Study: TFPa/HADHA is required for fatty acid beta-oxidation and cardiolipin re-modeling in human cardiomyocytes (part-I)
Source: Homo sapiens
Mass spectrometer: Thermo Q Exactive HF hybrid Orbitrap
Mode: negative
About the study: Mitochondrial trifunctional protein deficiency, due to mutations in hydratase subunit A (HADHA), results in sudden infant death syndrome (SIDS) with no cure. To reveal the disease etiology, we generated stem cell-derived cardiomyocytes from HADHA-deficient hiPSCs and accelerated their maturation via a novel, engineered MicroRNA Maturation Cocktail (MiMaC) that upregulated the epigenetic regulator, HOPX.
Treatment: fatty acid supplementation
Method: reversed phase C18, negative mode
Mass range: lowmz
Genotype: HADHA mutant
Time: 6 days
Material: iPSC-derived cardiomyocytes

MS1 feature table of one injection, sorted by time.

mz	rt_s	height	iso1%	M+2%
140.985	519	1.2e5	-	-
122.035	520	1.9e5	-	-
194.988	520	1.5e5	-	-
158.938	520	1.5e5	-	-
215.900	520	1.4e5	-	-
344.979	520	1.3e5	-	-
116.927	520	7.2e5	-	-
127.036	520	1.5e5	-	-
483.328	520	1.2e5	-	-
358.995	520	1.1e5	-	-
262.976	521	1.6e5	-	-
243.953	521	1.4e5	-	-
112.984	521	8.0e5	-	-
750.504	521	2.0e5	99	-
291.008	521	1.5e5	-	-
119.946	522	3.6e5	-	-
116.971	522	2.5e5	-	-
395.266	522	1.7e5	-	-
694.673	522	1.2e5	-	-
116.927	522	7.4e5	-	-
116.024	522	2.0e5	-	-
121.943	522	1.4e5	-	-
159.975	523	7.1e5	-	-
215.896	523	1.4e5	-	-
129.975	523	1.4e5	-	-
143.020	523	1.3e5	-	-
115.029	523	1.1e5	-	-
212.926	523	1.9e5	-	-
111.019	523	1.4e5	-	-
212.056	524	2.1e5	-	-
160.979	525	1.1e5	-	-
115.919	526	9.1e5	-	-
117.045	526	1.3e5	-	-
114.935	526	2.3e5	-	-
132.019	527	4.1e5	-	-
208.350	527	1.4e5	-	-
212.132	527	8.0e5	-	-
134.893	527	8.3e5	-	-
712.488	527	3.3e5	66	-
865.700	528	3.2e5	-	-
122.035	528	2.1e5	-	-
263.950	528	1.5e5	-	-
135.894	528	1.3e5	-	-
256.083	528	1.2e5	-	-
778.596	528	1.2e5	-	-
333.155	528	1.2e5	-	-
290.969	528	1.2e5	-	-
909.698	528	1.5e5	-	-
369.159	528	1.4e5	-	-
227.092	528	1.2e5	-	-
212.100	528	1.1e5	-	-
133.040	529	1.4e5	-	-
339.233	529	1.5e5	-	-
866.704	529	1.1e5	-	-
819.641	530	3.2e5	68	33
805.625	530	2.6e5	-	-
777.593	530	2.2e5	-	-
339.200	530	1.9e5	-	-
345.137	530	1.7e5	-	-
255.073	530	1.7e5	-	-
405.304	530	1.6e5	-	-
605.447	530	1.3e5	-	-
136.891	530	3.0e5	-	-
239.095	530	1.2e5	-	-
259.119	530	1.2e5	-	-
139.006	531	7.6e5	-	-
507.375	531	3.0e5	-	-
132.056	531	3.0e5	-	-
272.096	531	2.7e5	-	-
493.360	531	2.3e5	-	-
806.627	531	2.2e5	-	-
473.283	531	2.1e5	-	-
297.244	531	1.8e5	-	-
273.979	531	1.4e5	-	-
891.680	531	1.1e5	88	-
150.001	531	1.4e5	-	-
763.578	531	1.3e5	-	-
269.212	531	1.1e5	-	-
212.015	531	5.4e5	-	-
119.024	532	2.2e5	-	-
822.615	532	1.5e5	-	-
115.919	532	8.5e5	-	-
738.503	532	3.3e5	-	-
577.415	532	1.3e5	-	-
465.327	532	1.2e5	-	-
171.066	533	1.1e5	-	-
739.006	534	4.0e5	-	-
116.927	534	6.3e5	-	-
739.508	534	1.4e5	-	-
178.061	535	1.9e5	-	-
215.897	535	1.5e5	-	-
112.984	535	9.0e5	-	-
140.985	535	1.1e5	-	-
358.995	536	1.2e5	-	-
105.045	536	1.1e5	-	-
212.927	537	2.1e5	-	-
211.227	537	2.0e5	-	-
239.059	538	2.1e5	-	-
114.935	538	2.4e5	-	-
102.956	538	1.4e5	-	-
352.978	539	1.3e5	-	-
212.133	539	6.6e5	13	-
212.021	539	5.8e5	-	-
165.040	539	1.4e5	-	-
313.079	539	1.3e5	-	-
363.258	539	1.2e5	-	-
212.016	541	6.9e5	-	-
212.086	541	8.9e5	-	-
140.985	542	1.1e5	-	-
256.959	542	1.1e5	-	-
119.946	543	4.2e5	-	-
215.900	543	1.4e5	-	-
493.359	543	1.4e5	-	-
212.100	543	1.3e5	-	-
208.350	543	1.3e5	-	-
705.554	543	1.2e5	-	-
239.095	543	1.2e5	-	-
303.233	543	1.2e5	-	-
212.052	543	1.5e5	-	-
116.927	544	7.4e5	-	-
508.350	544	2.1e5	-	-
145.051	544	2.0e5	-	-
469.266	544	1.3e5	-	-
212.093	545	2.7e5	-	-
212.131	546	7.9e5	-	-
212.133	546	6.6e5	-	-
713.496	546	2.3e5	77	-
358.995	546	1.3e5	-	-
212.056	548	2.1e5	-	-
121.040	548	1.9e5	-	-
726.504	548	3.2e5	-	-
134.035	548	2.4e5	-	-
212.097	548	1.3e5	-	-
208.353	549	1.4e5	-	-
212.016	549	6.6e5	-	-
211.229	549	1.8e5	-	-
212.928	549	1.8e5	-	-
273.135	550	1.1e5	-	-
212.021	550	6.4e5	-	-
139.006	550	5.4e5	-	-
727.006	550	2.3e5	55	-
212.925	550	1.9e5	-	-
117.927	550	1.2e5	-	-
822.615	551	1.6e5	-	-
739.512	551	1.3e5	80	-
439.284	551	1.2e5	-	-
101.933	551	6.3e5	-	-
215.897	551	1.4e5	-	-
116.927	551	7.2e5	-	-
121.943	551	1.6e5	-	-
795.596	552	1.7e5	-	-
141.052	552	2.4e5	-	-
113.060	552	1.3e5	-	-
158.938	553	1.4e5	-	-
805.625	554	1.6e5	-	-
212.052	554	1.4e5	-	-
208.350	554	1.4e5	-	-
212.018	554	7.9e5	11	-
127.037	554	1.6e5	-	-
215.899	554	1.5e5	-	-
212.048	554	1.3e5	-	-
212.928	555	1.8e5	-	-
211.226	555	1.6e5	-	-
383.175	555	1.3e5	-	-
255.073	555	1.2e5	-	-
239.059	556	1.7e5	-	-
339.233	556	1.3e5	-	-
165.040	556	1.1e5	-	-
465.326	557	1.2e5	-	-
116.927	558	7.6e5	-	-
820.643	558	1.8e5	-	-
366.994	558	1.2e5	-	-
483.328	558	1.1e5	-	-
214.080	559	5.4e5	-	-
111.019	559	1.4e5	-	-
212.131	560	7.9e5	-	-
212.927	561	2.2e5	-	-
211.228	561	2.0e5	-	-
212.134	561	5.6e5	-	-
135.035	561	1.7e5	-	-
215.897	561	1.6e5	-	-
212.052	561	1.5e5	-	-
208.352	561	1.5e5	-	-
140.985	561	1.3e5	-	-
212.015	561	5.7e5	-	-
141.052	561	2.3e5	-	-
214.080	563	5.2e5	-	-
795.596	563	1.4e5	-	-
114.935	564	2.7e5	-	-
116.920	564	2.3e5	-	-
820.643	564	1.5e5	-	-
363.258	564	1.3e5	-	-
212.059	565	3.7e5	-	-
139.006	565	5.7e5	-	-
394.288	565	1.3e5	-	-
116.927	566	7.2e5	-	-
822.615	566	1.4e5	-	-
119.024	566	2.5e5	-	-
212.100	567	1.3e5	-	-
212.021	568	5.8e5	-	-
